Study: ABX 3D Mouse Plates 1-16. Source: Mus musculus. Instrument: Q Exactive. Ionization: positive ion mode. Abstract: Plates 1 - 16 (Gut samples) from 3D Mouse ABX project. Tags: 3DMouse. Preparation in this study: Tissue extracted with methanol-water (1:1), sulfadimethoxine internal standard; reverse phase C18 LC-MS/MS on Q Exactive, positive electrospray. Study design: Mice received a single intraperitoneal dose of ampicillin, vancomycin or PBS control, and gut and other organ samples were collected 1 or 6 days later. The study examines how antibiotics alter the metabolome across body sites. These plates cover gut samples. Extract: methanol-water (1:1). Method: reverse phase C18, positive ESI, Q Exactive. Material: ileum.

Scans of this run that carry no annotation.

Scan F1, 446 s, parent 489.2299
strong (>30%): 168.9578 186.9680 204.9787 475.2145
medium (5-30%): 70.0003 77.0310 176.8039 224.9848 228.9784 242.9949 313.0008 339.2206 381.1439 382.6505 457.2093 489.2327

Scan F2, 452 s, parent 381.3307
strong (>30%): 381.3304
medium (5-30%): 113.9637 129.0480 131.9744 145.0430 363.3196
weak (<5%): 55.9350 72.9376 90.9476 108.9585 131.0272 151.9769 170.0022 293.9285 336.1606

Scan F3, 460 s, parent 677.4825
strong (>30%): 677.4827
medium (5-30%): 184.0735
weak (<5%): 134.0922 227.1769 650.1617

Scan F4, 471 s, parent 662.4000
strong (>30%): 358.1591 359.1672
medium (5-30%): 55.9350 72.9374 90.9478 139.9922 151.9771 155.9876 165.0001 165.9714 168.9951 179.9875 183.9822 209.0261 220.0187 221.0258 222.0339 227.0334 228.0592 239.0352 242.0756 248.0499 292.1130 312.1537 340.1483 356.1433 357.1520 360.1716

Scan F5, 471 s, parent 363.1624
strong (>30%): 132.9959 142.9801 156.9960 159.0114 168.9958 171.0114 176.9857 183.0113 185.0265 187.0061 191.0011 203.0008 205.0166 213.0220 225.0222 227.0378 231.0326 363.1633
medium (5-30%): 144.9957 179.0159 184.9919 189.0051 193.0322 201.0217 211.0062 251.0368 265.0521 267.0682

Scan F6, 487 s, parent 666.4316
strong (>30%): 358.1596 360.1755
medium (5-30%): 55.9350 72.9376 79.0546 80.0624 90.9476 133.9665 151.9774 165.9715 183.9823 216.0606 250.0652 289.0885 303.1028 342.1650 356.1440 361.1817
weak (<5%): 113.9766 131.9875 179.9874 262.0657 275.0731 276.0806 287.0731 301.0895 310.1379 312.1533

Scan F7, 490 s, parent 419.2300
strong (>30%): 166.9852 191.0215 205.0373 219.0522
medium (5-30%): 130.9637 131.0003 148.9746 203.0224 216.2542 217.0372 218.0464 251.0471 307.1119 390.2412 419.2310
weak (<5%): 80.0469 209.0324 312.1369

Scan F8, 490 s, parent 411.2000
strong (>30%): 411.1981
medium (5-30%): 55.9348 57.0703 71.0859 72.9374 82.1156 90.9477 91.0540 105.0700 116.9635 130.9795 138.9844 153.0002 156.9588 164.9994 165.9720 168.9807 174.9701 175.9771 183.9824 186.9483 251.0508 317.8518 317.8918 389.2383 409.1840
weak (<5%): 67.9267

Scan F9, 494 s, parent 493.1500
strong (>30%): 411.0928
medium (5-30%): 72.9376 208.8842 288.9470 410.0955 412.0965 429.1046
weak (<5%): 90.9484 90.9771 158.0601 192.8890 231.9010 233.2582 286.9322 447.1124 487.7751

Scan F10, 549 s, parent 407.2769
strong (>30%): 407.2775
medium (5-30%): 281.1722
weak (<5%): 51.9630 75.9706 169.0260 266.9466 266.9724 276.0953 309.9418 360.6981

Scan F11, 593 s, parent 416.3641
strong (>30%): 151.0755 191.1071 416.3653
medium (5-30%): 150.0677 177.0908
weak (<5%): 56.9930 71.0861 83.9770 194.9494 205.1232 251.7895

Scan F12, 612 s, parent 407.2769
strong (>30%): 407.2768
medium (5-30%): 281.1720 295.1522
weak (<5%): 56.0852 127.8875 168.0928 246.0662 269.8142 335.3535 357.2329

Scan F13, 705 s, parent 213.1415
strong (>30%): 162.9928 191.0238 213.1415
medium (5-30%): 129.0478 145.0428 148.9772 190.9894 191.0067 195.1313
weak (<5%): 62.9295 109.0765 121.9662 131.0271 163.9958 179.0999 190.0052 197.1103
